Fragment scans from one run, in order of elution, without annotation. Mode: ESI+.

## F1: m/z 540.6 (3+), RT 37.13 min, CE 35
mass/charge       RelativeIntensity
232.0             112
240.4             108
243.2             246
327.3             999
374.2             261
379.2             295
411.4             317
427.2             108
467.4             851
476.1             317
477.1             157
481.0             220
484.2             165
489.4             579
499.6             278
522.0             717
522.8             337
736.5             823

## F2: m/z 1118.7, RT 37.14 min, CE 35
mass/charge       RelativeIntensity
649.8             999
665.5             287
680.3             188
711.3             214
775.7             117
956.2             401
971.3             454
987.6             190
1081.9            149

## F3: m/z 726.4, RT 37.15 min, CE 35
mass/charge       RelativeIntensity
327.3             94
396.2             75
503.6             73
546.6             99
564.8             95
575.1             92
578.4             68
596.5             77
608.3             97
609.3             636
613.3             999
614.8             136
627.5             197
628.7             170
685.5             446
703.3             229
707.3             154
708.4             165

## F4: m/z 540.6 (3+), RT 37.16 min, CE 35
mass/charge       RelativeIntensity
273.3             174
276.1             91
313.2             110
327.0             170
362.1             176
370.1             91
389.9             105
412.1             87
439.2             153
449.4             108
482.3             127
485.3             173
512.2             312
517.7             232
522.6             109
523.4             206
736.6             999
770.3             177

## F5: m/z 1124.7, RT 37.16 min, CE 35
mass/charge       RelativeIntensity
863.5             26
864.6             19
898.6             18
948.7             13
949.6             14
994.6             71
995.6             66
1037.7            36
1038.7            38
1061.7            16
1062.7            13
1065.7            879
1066.6            999
1067.6            19
1095.6            31
1096.7            29
1105.7            209
1106.6            260

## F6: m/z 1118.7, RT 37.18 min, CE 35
mass/charge       RelativeIntensity
471.3             611
538.4             133
681.2             400
794.6             482
827.8             134
829.9             666
891.4             400
956.4             999
989.5             500
1100.3            457

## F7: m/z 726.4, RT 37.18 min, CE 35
mass/charge       RelativeIntensity
250.4             109
415.3             98
469.1             206
472.7             98
545.3             219
564.6             320
565.9             129
577.6             109
608.4             378
609.2             496
613.4             999
627.3             564
628.4             591
640.6             104
653.4             150
685.3             280
707.5             354
708.6             218

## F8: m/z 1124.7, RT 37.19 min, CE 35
mass/charge       RelativeIntensity
863.5             16
864.6             22
898.6             22
899.6             12
949.7             12
994.6             49
995.6             62
1037.7            25
1038.7            29
1062.7            16
1065.6            670
1066.6            999
1067.7            12
1095.7            24
1096.7            28
1105.6            137
1106.6            238

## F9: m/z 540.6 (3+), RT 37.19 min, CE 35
mass/charge       RelativeIntensity
249.3             714
259.4             795
274.4             352
281.4             478
311.3             337
327.4             342
384.4             476
415.3             415
427.0             605
437.2             937
441.3             782
481.3             373
510.8             594
522.6             999
523.6             445
566.1             313
679.9             589
727.8             711

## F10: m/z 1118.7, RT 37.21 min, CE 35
mass/charge       RelativeIntensity
340.4             498
486.2             655
538.6             556
653.3             574
747.5             341
786.3             592
827.6             669
858.2             539
956.3             927
973.7             999
1060.7            411

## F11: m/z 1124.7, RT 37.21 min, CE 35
mass/charge       RelativeIntensity
863.6             20
864.5             21
898.6             14
899.6             19
949.6             13
994.6             60
995.5             59
1037.7            24
1038.7            37
1062.7            20
1065.7            595
1066.6            999
1067.8            17
1095.7            21
1096.7            31
1105.7            152
1106.6            261

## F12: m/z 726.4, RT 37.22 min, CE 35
mass/charge       RelativeIntensity
295.2             150
415.5             123
526.3             128
564.6             119
608.5             251
609.3             697
613.4             893
614.5             147
627.5             999
628.5             191
641.6             112
646.6             94
655.4             102
685.6             412
689.4             176
703.4             192
707.4             291
708.4             619

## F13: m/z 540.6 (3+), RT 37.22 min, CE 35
mass/charge       RelativeIntensity
159.3             171
197.3             184
209.2             265
230.3             146
250.2             157
290.2             134
323.4             145
327.5             271
341.0             307
483.4             276
504.5             431
508.2             140
512.3             666
522.9             999
523.6             652
626.0             301
704.1             110
735.7             517

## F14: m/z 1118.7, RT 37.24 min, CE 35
mass/charge       RelativeIntensity
381.4             244
610.3             629
662.6             223
825.5             621
827.7             749
868.0             271
964.6             374
1006.2            601
1008.4            190
1015.8            999
1072.6            190
1089.6            266
1100.6            842

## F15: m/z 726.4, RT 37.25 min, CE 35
mass/charge       RelativeIntensity
220.0             188
230.0             116
333.3             172
371.3             197
469.3             122
482.6             113
608.3             382
609.3             215
612.7             134
613.4             999
614.3             187
627.4             724
628.3             243
672.3             115
685.5             320
687.8             250
707.2             244
708.4             143

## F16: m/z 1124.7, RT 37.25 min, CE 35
mass/charge       RelativeIntensity
863.5             28
864.7             13
881.5             10
898.6             20
899.6             11
994.6             71
995.6             56
1037.7            25
1038.6            35
1061.7            12
1062.7            14
1065.7            999
1066.6            846
1067.6            12
1095.6            33
1096.7            31
1105.7            228
1106.7            205

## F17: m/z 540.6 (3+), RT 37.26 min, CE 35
mass/charge       RelativeIntensity
240.4             336
277.0             236
283.6             121
327.2             220
335.6             305
348.2             223
365.4             172
389.1             168
407.4             325
408.1             344
421.3             156
439.9             228
448.7             187
479.1             587
481.2             254
483.5             533
522.4             999
523.7             313

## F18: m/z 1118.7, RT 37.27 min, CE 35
mass/charge       RelativeIntensity
503.4             525
610.0             329
623.0             920
736.5             662
782.5             133
844.6             284
881.8             607
1004.4            999
1075.0            433
1082.7            156

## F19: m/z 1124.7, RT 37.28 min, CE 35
mass/charge       RelativeIntensity
863.5             25
864.5             19
898.6             16
899.5             12
948.6             13
949.7             12
994.6             87
995.7             60
1037.7            41
1038.6            29
1061.7            13
1065.7            999
1066.6            944
1095.6            39
1096.7            29
1105.6            232
1106.7            230

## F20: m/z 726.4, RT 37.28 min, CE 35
mass/charge       RelativeIntensity
315.4             122
333.3             129
374.2             114
458.2             89
473.0             91
539.3             84
595.1             104
608.4             265
609.4             276
613.5             999
627.5             321
667.4             153
685.3             186
693.2             117
702.5             148
703.5             171
707.4             668
708.3             144

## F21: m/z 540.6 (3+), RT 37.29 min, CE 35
mass/charge       RelativeIntensity
183.6             464
227.1             243
251.4             999
278.1             273
331.4             256
366.0             414
380.5             250
390.4             308
408.3             379
445.1             279
460.2             696
489.0             740
491.9             593
495.4             423
499.4             794
504.6             325
512.0             384
523.2             342

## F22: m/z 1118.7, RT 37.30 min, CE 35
mass/charge       RelativeIntensity
877.5             333
915.5             436
937.9             476
955.3             790
1052.4            999
1061.9            344
1086.5            528
1087.2            816
1099.8            542

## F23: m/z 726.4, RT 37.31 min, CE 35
mass/charge       RelativeIntensity
315.4             94
415.4             79
527.3             163
556.4             84
595.5             148
601.3             71
608.1             288
609.2             326
613.5             818
614.4             137
627.3             999
628.5             189
632.6             74
685.3             212
697.4             74
707.3             387
708.1             247
709.6             120

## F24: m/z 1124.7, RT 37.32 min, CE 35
mass/charge       RelativeIntensity
863.5             16
864.5             19
898.5             10
899.5             19
994.5             46
995.6             65
1037.7            30
1038.7            45
1062.8            19
1065.6            605
1066.6            999
1067.5            11
1095.7            26
1096.7            33
1105.6            138
1106.7            251

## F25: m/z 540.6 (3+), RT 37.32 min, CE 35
mass/charge       RelativeIntensity
262.3             198
285.3             232
292.2             265
305.3             265
327.3             942
335.3             622
345.8             998
370.5             999
381.3             240
384.0             220
399.4             478
416.3             481
479.3             929
481.3             817
482.6             344
499.2             426
517.5             422
522.3             728

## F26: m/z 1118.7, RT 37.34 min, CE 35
mass/charge       RelativeIntensity
485.4             155
606.5             120
652.3             118
762.7             428
827.4             801
845.2             279
953.4             93
956.3             422
1000.4            554
1056.1            430
1100.3            999

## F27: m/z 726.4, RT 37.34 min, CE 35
mass/charge       RelativeIntensity
333.3             63
351.3             94
443.3             129
494.3             64
510.9             71
553.8             92
607.9             320
608.5             224
609.5             696
612.3             69
613.3             999
627.5             400
628.4             129
647.6             117
657.4             77
689.8             170
707.5             521
708.5             227

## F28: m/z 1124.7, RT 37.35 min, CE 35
mass/charge       RelativeIntensity
863.5             23
864.5             18
881.5             13
898.6             22
899.6             14
994.6             67
995.6             66
1037.7            31
1038.7            31
1061.7            17
1062.8            18
1065.6            965
1066.6            999
1067.7            11
1095.8            30
1096.8            28
1105.7            210
1106.7            255

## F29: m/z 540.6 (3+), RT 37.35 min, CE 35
mass/charge       RelativeIntensity
263.0             239
271.3             292
288.9             164
298.9             162
362.9             248
411.2             336
412.0             244
466.4             234
471.2             264
497.5             231
512.4             209
519.4             999
523.0             584
540.3             176
588.5             177
670.8             597
735.9             143
1065.7            451

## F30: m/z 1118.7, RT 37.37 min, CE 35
mass/charge       RelativeIntensity
682.3             216
956.5             999
989.3             460
1075.5            134

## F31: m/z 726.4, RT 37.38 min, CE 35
mass/charge       RelativeIntensity
419.5             119
512.2             164
554.5             76
595.9             112
597.1             79
608.1             440
609.4             434
613.2             999
614.2             342
627.3             447
628.1             272
644.7             180
660.5             103
674.7             83
685.4             272
702.7             105
707.6             300
708.4             169

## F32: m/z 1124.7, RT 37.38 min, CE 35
mass/charge       RelativeIntensity
863.5             11
864.5             16
882.6             11
899.6             14
949.7             13
994.6             50
995.7             64
1037.7            18
1038.8            49
1061.6            10
1062.8            13
1065.6            629
1066.6            999
1067.6            11
1095.5            19
1096.6            42
1105.7            129
1106.6            270

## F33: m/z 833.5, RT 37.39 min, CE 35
mass/charge       RelativeIntensity
317.2             221
555.6             222
573.5             569
577.3             166
584.5             233
636.1             177
658.2             158
667.6             205
702.4             395
703.1             279
758.1             268
775.6             142
787.2             171
803.9             139
808.6             528
809.5             999
810.6             740
815.4             504

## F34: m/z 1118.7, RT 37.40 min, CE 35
mass/charge       RelativeIntensity
507.3             563
534.2             346
632.6             409
667.4             999
776.2             122
777.1             346
908.6             438
962.3             215
999.5             272

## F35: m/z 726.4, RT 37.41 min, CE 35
mass/charge       RelativeIntensity
293.6             138
313.6             88
331.2             77
472.3             78
525.2             84
530.8             82
563.4             95
584.7             179
608.7             771
609.5             693
613.5             830
614.4             119
627.5             999
685.2             223
702.9             154
707.1             204
708.3             191
714.2             180

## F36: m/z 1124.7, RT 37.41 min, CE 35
mass/charge       RelativeIntensity
863.5             26
864.6             16
898.5             18
899.5             14
994.6             75
995.7             64
1037.7            35
1038.6            36
1061.8            16
1062.7            11
1065.7            999
1066.6            837
1067.7            11
1095.6            34
1096.8            34
1105.7            213
1106.7            209

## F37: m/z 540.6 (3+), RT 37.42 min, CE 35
mass/charge       RelativeIntensity
195.3             110
283.2             160
294.8             171
312.2             300
327.1             426
360.2             225
361.6             211
379.5             157
414.2             109
430.6             275
448.6             181
468.5             362
481.0             271
505.5             411
509.2             157
522.3             999
526.6             122
540.5             468

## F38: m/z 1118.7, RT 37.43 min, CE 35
mass/charge       RelativeIntensity
651.4             153
682.4             431
683.4             792
723.6             321
794.3             182
946.6             308
951.2             582
1000.3            196
1027.2            999
1100.4            426

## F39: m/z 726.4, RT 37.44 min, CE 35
mass/charge       RelativeIntensity
446.5             252
531.5             238
581.0             286
584.5             269
596.7             260
606.9             372
608.4             692
609.4             715
613.5             719
627.3             861
628.6             397
683.9             304
702.3             243
703.0             581
704.7             253
707.6             999
708.6             255
709.4             190

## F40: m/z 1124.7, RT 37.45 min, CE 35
mass/charge       RelativeIntensity
863.5             28
864.5             21
898.6             22
899.6             15
949.7             10
994.6             71
995.6             72
1037.7            36
1038.7            40
1061.7            17
1062.7            16
1065.7            999
1066.6            983
1095.6            34
1096.8            39
1105.7            217
1106.7            249

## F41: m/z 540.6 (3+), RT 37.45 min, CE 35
mass/charge       RelativeIntensity
239.4             237
283.2             327
287.0             495
295.2             345
327.2             415
339.4             511
349.6             500
378.2             999
379.1             203
385.2             579
396.1             815
399.4             405
440.2             429
471.5             569
481.2             286
496.8             629
508.2             319
522.2             840

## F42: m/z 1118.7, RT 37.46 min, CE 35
mass/charge       RelativeIntensity
666.2             506
682.3             871
867.6             300
954.2             796
986.9             999
1006.0            262
1029.1            787
1100.6            561

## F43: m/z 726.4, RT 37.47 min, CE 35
mass/charge       RelativeIntensity
265.1             78
413.6             70
487.5             65
575.3             63
607.2             64
608.3             400
609.3             364
613.5             999
614.6             97
627.3             269
628.5             117
657.7             76
685.2             76
690.3             65
703.0             71
703.7             72
707.5             123
708.3             91

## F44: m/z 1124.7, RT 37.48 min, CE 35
mass/charge       RelativeIntensity
863.6             15
864.5             19
898.7             17
899.6             10
948.6             13
949.6             16
994.6             58
995.6             61
1037.7            37
1038.7            37
1062.8            15
1065.7            890
1066.6            999
1067.6            19
1095.7            30
1096.7            41
1105.7            211
1106.7            257

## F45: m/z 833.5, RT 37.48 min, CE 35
mass/charge       RelativeIntensity
335.4             123
465.6             121
573.6             999
577.3             146
670.7             301
677.5             149
680.7             458
685.1             151
702.2             159
703.6             241
717.0             111
758.8             162
794.1             118
802.4             161
809.2             684
810.2             759
810.8             285
815.1             736

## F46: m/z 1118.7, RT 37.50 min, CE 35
mass/charge       RelativeIntensity
648.1             500
747.6             407
908.6             460
988.7             999
1101.2            377

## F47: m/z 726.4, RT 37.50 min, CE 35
mass/charge       RelativeIntensity
361.2             109
384.1             128
394.9             108
539.5             124
563.4             190
608.3             862
609.3             653
611.6             107
613.5             652
614.5             245
627.5             999
637.6             119
682.2             123
685.0             499
698.2             105
703.0             582
707.5             452
708.3             152

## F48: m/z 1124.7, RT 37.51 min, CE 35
mass/charge       RelativeIntensity
863.6             21
864.5             25
898.7             13
899.7             19
994.6             58
995.8             69
1037.7            17
1038.6            51
1062.9            14
1065.7            723
1066.7            999
1067.6            20
1095.6            27
1096.8            45
1105.7            164
1106.7            234

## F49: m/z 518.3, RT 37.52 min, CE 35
mass/charge       RelativeIntensity
184.2             369
500.4             999

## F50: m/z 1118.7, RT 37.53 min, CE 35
mass/charge       RelativeIntensity
485.6             209
640.0             999
863.6             214
870.3             486
933.5             498
956.3             795

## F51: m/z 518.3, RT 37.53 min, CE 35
mass/charge       RelativeIntensity
184.2             329
500.3             999

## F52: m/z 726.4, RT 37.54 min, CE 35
mass/charge       RelativeIntensity
288.1             199
351.3             161
421.6             269
467.2             122
553.2             193
595.1             165
604.4             173
608.3             776
609.3             509
613.4             999
627.4             590
628.5             188
645.4             142
669.0             153
685.3             612
707.3             275
708.4             754
711.4             239

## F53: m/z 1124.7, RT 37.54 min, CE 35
mass/charge       RelativeIntensity
863.6             22
864.5             16
898.6             13
899.5             14
949.6             12
994.6             75
995.6             67
1037.7            32
1038.6            40
1061.6            11
1062.8            14
1065.6            824
1066.7            999
1067.6            17
1095.6            29
1096.6            35
1105.6            172
1106.7            238

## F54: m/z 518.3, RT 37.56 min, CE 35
mass/charge       RelativeIntensity
184.1             344
258.2             13
500.3             999

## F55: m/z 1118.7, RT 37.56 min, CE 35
mass/charge       RelativeIntensity
429.2             80
433.3             255
486.5             263
623.5             500
647.3             208
666.5             276
668.5             501
794.6             398
863.3             288
874.1             460
929.9             999
1005.8            202
1072.5            810
1100.7            426

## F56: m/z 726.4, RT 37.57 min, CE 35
mass/charge       RelativeIntensity
253.3             82
296.2             100
383.1             96
400.4             139
564.4             90
568.4             99
578.2             83
594.9             142
608.2             433
609.3             178
612.5             114
613.4             999
614.5             180
627.4             451
685.7             291
698.6             78
707.4             316
708.4             193

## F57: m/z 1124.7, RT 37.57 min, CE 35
mass/charge       RelativeIntensity
863.5             24
864.5             18
898.6             17
899.5             13
948.7             12
994.6             68
995.6             50
1037.6            32
1038.6            30
1061.7            18
1065.6            999
1066.6            803
1095.6            35
1096.7            27
1105.7            221
1106.6            200

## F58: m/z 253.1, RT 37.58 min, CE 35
mass/charge       RelativeIntensity
95.3              24
123.1             23
129.1             56
151.0             999
152.2             31
154.3             44
157.3             36
176.2             24
185.4             125
197.3             106
207.3             54
211.9             32
225.2             107
226.3             31
235.5             25
238.2             263
239.2             77
251.3             32

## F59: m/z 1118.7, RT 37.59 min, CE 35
mass/charge       RelativeIntensity
794.4             421
809.7             666
825.1             799
833.3             999
931.1             455
1062.7            827
1074.0            381

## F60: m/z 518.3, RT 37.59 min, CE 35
mass/charge       RelativeIntensity
184.1             379
500.3             999

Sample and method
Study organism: Brassica oleracea var. capitata
Acquired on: LTQ-FT (Thermo Fisher Scientific)
This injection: tissue: leaf; organism: Brassica oleracea var. capitata; treatment: 0t compost; cultivar: YR Seisyun
Data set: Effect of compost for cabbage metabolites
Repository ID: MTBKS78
